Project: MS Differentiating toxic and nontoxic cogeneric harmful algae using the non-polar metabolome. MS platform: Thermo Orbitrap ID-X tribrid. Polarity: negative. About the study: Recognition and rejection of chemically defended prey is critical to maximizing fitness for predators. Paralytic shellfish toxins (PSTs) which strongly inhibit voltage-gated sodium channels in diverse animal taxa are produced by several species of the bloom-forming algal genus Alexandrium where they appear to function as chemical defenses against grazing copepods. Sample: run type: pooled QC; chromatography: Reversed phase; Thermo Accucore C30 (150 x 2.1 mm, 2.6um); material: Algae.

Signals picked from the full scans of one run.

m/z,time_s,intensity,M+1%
681.512,367,7.1e5,41
883.667,367,3.3e5,71
248.961,367,3.3e5,-
313.079,367,2.0e5,-
654.500,367,1.4e5,-
655.496,367,4.8e5,42
693.531,367,4.6e5,51
629.547,367,3.9e5,-
1180.117,367,3.5e5,74
638.553,367,3.5e5,32
566.551,367,2.3e5,43
762.548,367,1.6e5,-
945.647,368,1.8e5,80
919.631,368,1.3e5,-
670.563,368,1.2e5,45
744.557,368,1.2e5,-
1018.512,368,2.2e5,80
997.580,368,2.0e5,-
749.499,369,2.7e5,47
724.539,369,2.5e5,44
723.484,369,1.8e5,59
630.550,369,1.8e5,-
898.580,369,1.5e5,51
599.529,369,1.5e5,-
752.531,369,1.4e5,-
818.592,369,7.2e5,45
1432.882,369,3.4e5,58
723.535,369,3.2e5,-
1003.541,370,2.1e5,-
1577.135,371,3.9e5,56
1576.131,371,2.5e5,-
677.545,371,2.1e5,46
1962.151,371,1.4e5,188
696.578,371,6.4e5,47
810.556,371,3.9e5,43
997.583,371,3.9e5,-
1431.879,371,3.8e5,-
1001.543,372,4.7e5,88
764.566,372,2.0e5,72
1334.750,372,1.5e5,85
